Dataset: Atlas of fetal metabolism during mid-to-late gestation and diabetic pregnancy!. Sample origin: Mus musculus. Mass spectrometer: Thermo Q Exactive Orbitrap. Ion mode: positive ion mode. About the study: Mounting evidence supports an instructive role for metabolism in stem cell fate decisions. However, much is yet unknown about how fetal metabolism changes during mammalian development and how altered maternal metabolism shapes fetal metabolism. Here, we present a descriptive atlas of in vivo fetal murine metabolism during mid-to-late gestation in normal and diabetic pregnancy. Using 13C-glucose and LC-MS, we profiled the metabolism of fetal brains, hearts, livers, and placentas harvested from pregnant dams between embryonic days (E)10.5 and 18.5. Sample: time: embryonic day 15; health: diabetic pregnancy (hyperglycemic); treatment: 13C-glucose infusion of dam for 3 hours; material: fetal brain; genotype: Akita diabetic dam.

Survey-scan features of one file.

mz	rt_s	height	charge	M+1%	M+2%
133.0989	267	1.6e5	-	-	-
186.0869	267	1.1e5	-	-	-
137.0867	267	1.0e5	-	-	-
116.0706	267	8.2e4	-	-	-
85.0278	267	7.8e4	-	-	-
269.1364	267	5.4e4	-	-	-
353.2008	267	4.2e4	-	-	-
263.1957	267	3.7e4	-	-	-
420.1783	267	3.6e4	-	-	-
217.0677	267	3.3e4	-	-	-
161.0917	267	3.2e4	-	-	-
268.2550	267	2.9e4	-	-	-
196.0799	267	2.8e4	-	-	-
416.2045	267	2.4e4	-	-	-
268.1245	267	2.3e4	-	-	-
268.0954	267	2.3e4	-	-	-
145.0986	267	2.2e4	-	-	-
175.9983	267	2.2e4	-	-	-
81.0452	267	1.5e4	-	-	-
171.0532	267	1.5e4	-	-	-
350.1908	270	2.3e5	1	22	15
130.0497	270	2.1e5	1	13	-
132.1058	270	2.1e5	-	-	-
345.1293	270	1.5e5	-	-	-
192.0650	270	1.3e5	-	-	-
231.0733	270	1.3e5	-	-	-
132.1084	270	1.2e5	-	-	-
132.0809	270	1.0e5	-	-	-
132.0930	270	9.8e4	-	-	-
198.0868	270	9.5e4	-	-	-
132.1113	270	9.3e4	-	-	-
137.0041	270	9.0e4	-	-	-
132.1225	270	8.5e4	-	-	-
197.0778	270	8.2e4	-	-	-
132.0902	270	8.1e4	-	-	-
204.0995	270	6.2e4	-	-	-
173.1280	270	5.9e4	-	-	-
206.1379	270	5.6e4	-	-	-
165.0858	270	5.6e4	-	-	-
144.0569	270	5.4e4	-	-	-
136.0754	270	5.1e4	-	-	-
371.2359	270	5.0e4	-	-	-
257.0526	270	4.9e4	-	-	-
300.1199	270	4.8e4	-	-	-
176.0654	270	4.6e4	-	-	-
144.1484	270	3.8e4	-	-	-
373.1625	270	3.0e4	-	-	-
307.0924	270	2.9e4	-	-	-
268.0899	270	2.7e4	-	-	-
256.0960	270	2.3e4	-	-	-
86.1179	270	1.8e4	-	-	-
320.0956	270	1.7e4	-	-	-
74.0969	270	1.6e4	-	-	-
175.0012	274	2.3e5	1	7	9
295.0653	274	1.9e5	1	15	-
205.1206	274	1.9e5	-	-	-
76.0762	274	1.9e5	-	-	-
244.0888	274	6.3e4	-	-	-
184.0574	274	5.1e4	-	-	-
322.1596	274	4.8e4	-	-	-
377.1166	274	4.2e4	-	-	-
342.3103	274	3.3e4	-	-	-
311.0390	274	3.0e4	-	-	-
210.0786	274	2.9e4	-	-	-
370.1141	274	2.6e4	-	-	-
380.1651	274	1.9e4	-	-	-
243.1694	274	1.9e4	-	-	-
132.1199	277	2.2e5	-	-	-
204.1354	277	1.3e5	-	-	-
145.0491	277	1.1e5	-	-	-
200.1755	277	1.0e5	-	-	-
204.1064	277	9.0e4	-	-	-
514.3105	277	7.8e4	1	43	-
190.0819	277	7.1e4	-	-	-
204.1471	277	6.9e4	-	-	-
205.0473	277	6.9e4	-	-	-
206.2092	277	6.9e4	-	-	-
121.0367	277	6.1e4	-	-	-
364.1351	277	5.0e4	-	-	-
121.0569	277	4.6e4	-	-	-
101.0712	277	4.2e4	-	-	-
137.0665	277	4.2e4	-	-	-
144.0839	277	3.9e4	-	-	-
268.0249	277	3.2e4	-	-	-
189.1131	277	3.1e4	-	-	-
444.2687	277	2.6e4	-	-	-
200.0538	277	2.5e4	-	-	-
173.0917	277	1.8e4	-	-	-
370.2324	280	2.4e5	-	-	-
102.0664	280	1.1e5	-	-	-
132.0948	280	1.0e5	-	-	-
118.0502	280	1.0e5	-	-	-
122.0690	280	7.6e4	-	-	-
132.1130	280	6.5e4	-	-	-
205.2022	280	6.3e4	-	-	-
174.1121	280	4.5e4	-	-	-
366.2110	280	4.0e4	-	-	-
146.1648	280	3.8e4	-	-	-
197.9805	280	2.0e4	-	-	-
84.0809	280	1.4e4	-	-	-
204.1100	283	1.6e5	-	-	-
186.1121	283	1.2e5	-	-	-
187.1073	283	1.2e5	-	-	-
204.1418	283	1.1e5	-	-	-
204.1625	283	9.0e4	-	-	-
202.1183	283	8.6e4	-	-	-
133.1074	283	8.5e4	-	-	-
121.0861	283	4.4e4	-	-	-
413.1398	283	4.2e4	-	-	-
102.0914	283	3.4e4	-	-	-
110.0713	283	2.0e4	-	-	-
171.0760	283	1.8e4	-	-	-
86.0880	283	1.6e4	-	-	-
320.1805	286	2.3e5	1	14	-
211.0683	286	2.2e5	1	16	-
204.0834	286	1.2e5	-	-	-
150.0503	286	1.1e5	-	-	-
87.1002	286	7.8e4	-	-	-
312.1100	286	5.5e4	-	-	-
227.0420	286	3.5e4	-	-	-
100.1120	286	2.8e4	-	-	-
214.1259	286	2.6e4	-	-	-
150.0772	289	2.2e5	-	-	-
118.0949	289	1.2e5	-	-	-
368.1471	289	7.7e4	-	-	-
321.2008	289	5.7e4	-	-	-
392.1468	289	5.6e4	-	-	-
423.1818	289	5.3e4	-	-	-
193.1543	289	5.2e4	-	-	-
325.1780	289	2.6e4	-	-	-
416.0266	289	2.2e4	-	-	-
155.0445	289	2.0e4	-	-	-
193.0943	293	1.1e5	-	-	-
338.1366	293	1.1e5	-	-	-
217.1175	293	7.3e4	-	-	-
176.1390	293	6.4e4	-	-	-
445.1630	293	5.2e4	-	-	-
194.0219	293	4.5e4	-	-	-
209.0682	293	4.4e4	-	-	-
172.0398	293	4.0e4	-	-	-
250.0915	293	3.6e4	-	-	-
288.1907	293	3.1e4	-	-	-
427.1068	293	3.0e4	-	-	-
132.1137	293	2.6e4	-	-	-
150.0373	296	2.1e5	-	-	-
307.0428	296	1.8e5	-	-	-
151.0576	296	1.8e5	-	-	-
150.0519	296	1.8e5	-	-	-
235.1644	296	1.5e5	-	-	-
418.1376	296	1.5e5	1	21	-
150.0645	296	1.5e5	-	-	-
400.1814	296	1.4e5	1	21	-
341.1344	296	1.2e5	-	-	-
280.1380	296	9.8e4	-	-	-
388.1883	296	8.5e4	-	-	-
150.0330	296	7.6e4	-	-	-
227.0632	296	6.0e4	-	-	-
172.0599	296	5.4e4	-	-	-
336.1753	296	4.0e4	-	-	-
354.1318	296	3.8e4	-	-	-
132.9909	296	2.9e4	-	-	-
166.0527	296	2.5e4	-	-	-
213.1226	299	2.5e5	-	-	-
243.0523	299	2.1e5	-	-	-
119.0160	299	1.4e5	-	-	-
118.0932	299	1.3e5	-	-	-
151.0549	299	9.2e4	-	-	-
205.1765	299	7.5e4	-	-	-
102.0552	299	5.6e4	-	-	-
205.1165	299	5.2e4	-	-	-
188.1392	299	3.2e4	-	-	-
74.0238	299	2.5e4	-	-	-
224.1273	299	2.3e4	-	-	-
480.1736	299	1.7e4	-	-	-
118.1035	302	2.0e5	-	-	-
150.0389	302	2.0e5	-	-	-
118.0789	302	1.4e5	-	-	-
136.0424	302	1.1e5	-	-	-
118.0658	302	1.0e5	-	-	-
205.0642	302	7.6e4	-	-	-
170.0596	302	6.6e4	-	-	-
150.0827	302	6.0e4	-	-	-
176.1278	302	5.0e4	-	-	-
354.1469	302	4.7e4	-	-	-
393.1756	302	4.5e4	-	-	-
431.1674	302	4.2e4	-	-	-
201.0866	302	3.4e4	-	-	-
188.0415	302	3.2e4	-	-	-
310.1749	302	2.5e4	-	-	-
144.0804	305	1.7e5	-	-	-
150.0790	305	1.4e5	-	-	-
159.0913	305	1.2e5	-	-	-
372.1499	305	8.6e4	-	-	-
375.2013	305	5.3e4	-	-	-
249.0602	305	5.1e4	-	-	-
106.0500	305	3.9e4	-	-	-
129.0657	305	2.9e4	-	-	-
143.0723	305	2.8e4	-	-	-
205.0817	308	1.8e5	1	12	-
150.0079	308	1.5e5	-	-	-
205.0865	308	8.1e4	-	-	-
138.0113	308	8.0e4	-	-	-
205.1727	308	7.5e4	-	-	-
182.0478	308	5.4e4	-	-	-
111.0554	308	5.3e4	-	-	-
218.1131	308	5.3e4	-	-	-
184.0712	308	4.8e4	-	-	-
114.0549	308	3.9e4	-	-	-
135.1012	308	3.6e4	-	-	-
406.1805	308	3.4e4	-	-	-
275.1590	308	2.8e4	-	-	-
456.1021	308	2.2e4	-	-	-
100.0759	308	1.7e4	-	-	-
201.1592	308	1.4e4	-	-	-
332.1455	311	2.4e5	1	13	-
146.0808	311	1.2e5	-	-	-
147.0761	311	8.6e4	-	-	-
258.1076	311	8.3e4	-	-	-
212.1029	311	7.5e4	-	-	-
139.0496	311	7.4e4	-	-	-
138.0972	311	6.3e4	-	-	-
308.1593	311	5.6e4	-	-	-
443.2273	311	4.8e4	-	-	-
342.2010	311	4.8e4	-	-	-
191.0546	311	4.1e4	-	-	-
212.0511	311	4.0e4	-	-	-
308.1441	311	3.7e4	-	-	-
483.1178	311	3.3e4	-	-	-
404.9837	311	2.6e4	-	-	-
188.0971	311	2.3e4	-	-	-
257.1235	311	2.1e4	-	-	-
208.0918	311	1.7e4	-	-	-
734.5636	311	1.5e4	-	-	-
178.0859	311	1.5e4	-	-	-
152.1276	311	1.4e4	-	-	-
218.0781	314	2.3e5	-	-	-
434.1206	314	2.1e5	1	14	-
245.1600	314	2.0e5	1	10	-
423.0776	314	1.9e5	1	13	-
261.1436	314	1.5e5	-	-	-
401.0959	314	1.3e5	-	-	-
239.0074	314	6.1e4	-	-	-
445.0595	314	5.3e4	-	-	-
301.0103	314	5.0e4	-	-	-
199.0630	314	4.0e4	-	-	-
234.0964	314	3.5e4	-	-	-
261.0837	314	3.4e4	-	-	-
201.1268	314	2.9e4	-	-	-
201.0819	314	2.8e4	-	-	-
420.1958	314	2.7e4	-	-	-
244.1170	314	2.4e4	-	-	-
656.1456	314	2.3e4	-	-	-
401.2461	314	2.2e4	-	-	-
176.0372	314	2.2e4	-	-	-
426.1852	314	2.2e4	-	-	-
186.0757	314	2.1e4	-	-	-
332.1842	314	1.4e4	-	-	-
304.1145	317	2.2e5	-	-	-
212.0599	317	1.4e5	-	-	-
164.0914	317	1.0e5	-	-	-
152.0470	317	1.0e5	-	-	-
448.1812	317	9.3e4	-	-	-
512.1720	317	7.8e4	-	-	-
295.1279	317	6.7e4	-	-	-
245.0155	317	6.6e4	-	-	-
327.0069	317	6.5e4	-	-	-
112.0870	317	6.5e4	-	-	-
279.0287	317	5.0e4	-	-	-
276.1949	317	4.3e4	-	-	-
197.0579	317	3.8e4	-	-	-
371.1565	317	3.7e4	-	-	-
322.0514	317	3.6e4	-	-	-
192.0862	317	3.4e4	-	-	-
146.0267	317	2.7e4	-	-	-
538.0937	317	2.6e4	-	-	-
207.1235	317	2.3e4	-	-	-
119.0700	317	2.0e4	-	-	-
186.1233	317	1.6e4	-	-	-
212.1048	321	1.2e5	-	-	-
212.1113	321	1.0e5	-	-	-
348.1406	321	7.2e4	-	-	-
192.0498	321	6.7e4	-	-	-
217.1540	321	6.5e4	-	-	-
249.1074	321	5.6e4	-	-	-
188.1277	321	4.7e4	-	-	-
466.1182	321	4.0e4	-	-	-
138.0601	321	4.0e4	-	-	-
278.1336	321	3.5e4	-	-	-
244.0491	321	3.4e4	-	-	-
238.1277	321	3.0e4	-	-	-
429.2438	321	2.7e4	-	-	-
246.1329	321	2.4e4	-	-	-
232.1172	321	2.3e4	-	-	-
216.0295	321	2.2e4	-	-	-
322.1598	321	2.2e4	-	-	-
133.0790	321	2.1e4	-	-	-
224.1851	321	2.1e4	-	-	-
244.0752	321	2.0e4	-	-	-
733.5535	321	1.8e4	-	-	-
247.1282	321	1.7e4	-	-	-
216.0973	324	1.6e5	1	10	-
224.1122	324	1.5e5	-	-	-
212.0632	324	1.3e5	-	-	-
204.0861	324	9.9e4	-	-	-
213.0938	324	9.3e4	-	-	-
158.0444	324	8.1e4	-	-	-
215.0936	324	7.0e4	-	-	-
359.1832	324	7.0e4	-	-	-
245.0892	324	5.2e4	-	-	-
197.0528	324	4.8e4	-	-	-
391.1806	324	4.5e4	-	-	-
212.0531	324	4.3e4	-	-	-
138.0382	324	4.2e4	-	-	-
238.0737	324	3.4e4	-	-	-
278.1224	324	3.3e4	-	-	-
348.0655	324	3.0e4	-	-	-
396.1070	324	2.8e4	-	-	-
134.1588	324	1.9e4	-	-	-
230.1128	324	1.8e4	-	-	-
134.1005	324	1.5e4	-	-	-
198.1232	324	1.4e4	-	-	-
122.0811	324	1.2e4	-	-	-
212.1773	327	1.9e5	-	-	-
118.0709	327	1.9e5	-	-	-
212.1272	327	1.6e5	-	-	-
212.0839	327	1.6e5	-	-	-
212.0861	327	1.5e5	-	-	-
212.0105	327	1.2e5	1	12	-
217.0675	327	9.3e4	-	-	-
292.1492	327	8.8e4	-	-	-
244.0790	327	6.6e4	-	-	-
127.0500	327	6.4e4	-	-	-
312.1641	327	5.6e4	-	-	-
244.1946	327	5.2e4	-	-	-
339.1749	327	4.6e4	-	-	-
244.1335	327	4.3e4	-	-	-
212.0779	327	3.6e4	-	-	-
266.1228	327	3.5e4	-	-	-
136.0615	327	2.9e4	-	-	-
191.1103	327	2.9e4	-	-	-
422.1034	327	2.9e4	-	-	-
477.1606	327	2.8e4	-	-	-
112.0819	327	2.5e4	-	-	-
347.1549	327	2.3e4	-	-	-
112.0637	327	2.2e4	-	-	-
182.1018	327	2.1e4	-	-	-
148.0488	327	1.9e4	-	-	-
124.0968	327	1.7e4	-	-	-
113.0475	327	1.6e4	-	-	-
159.0648	327	1.5e4	-	-	-
330.1300	330	2.1e5	1	13	-
356.2166	330	1.4e5	1	19	-
192.1590	330	9.2e4	-	-	-
130.0799	330	9.0e4	-	-	-
334.1748	330	4.7e4	-	-	-
243.9926	330	4.6e4	-	-	-
500.2948	330	3.3e4	-	-	-
104.0426	330	3.1e4	-	-	-
166.1070	330	3.1e4	-	-	-
400.1134	330	2.8e4	-	-	-
398.1652	330	2.8e4	-	-	-
119.0548	330	2.5e4	-	-	-
152.0371	330	2.4e4	-	-	-
457.1880	330	2.2e4	-	-	-
172.0365	330	2.2e4	-	-	-
177.0865	330	2.0e4	-	-	-
112.0194	330	2.0e4	-	-	-
272.0884	330	1.8e4	-	-	-
277.0844	330	1.6e4	-	-	-
130.0460	333	2.2e5	1	11	-
130.1242	333	2.1e5	1	14	-
378.1315	333	1.4e5	1	15	-
118.0793	333	6.5e4	-	-	-
118.0950	333	6.5e4	-	-	-
130.0958	333	5.2e4	-	-	-
282.0477	333	4.9e4	-	-	-
130.0649	333	4.9e4	-	-	-
245.0759	333	4.8e4	-	-	-
130.0785	333	4.5e4	-	-	-
164.0735	333	4.0e4	-	-	-
155.0099	333	4.0e4	-	-	-
196.0963	333	3.7e4	-	-	-
196.0631	333	2.4e4	-	-	-
162.0497	333	2.3e4	-	-	-
435.2068	333	1.9e4	-	-	-
170.1158	333	1.9e4	-	-	-
212.0696	333	1.8e4	-	-	-
472.2026	333	1.4e4	-	-	-
267.0578	336	2.1e5	1	10	-
118.0987	336	1.3e5	1	14	-
118.1027	336	1.2e5	1	16	-
194.1018	336	1.2e5	-	-	-
300.1906	336	9.9e4	1	17	-
304.1491	336	8.8e4	-	-	-
244.1099	336	7.8e4	1	19	-
395.1406	336	5.4e4	-	-	-
351.1748	336	5.3e4	-	-	-
130.0771	336	4.8e4	-	-	-
212.1377	336	3.3e4	-	-	-
188.0912	336	3.2e4	-	-	-
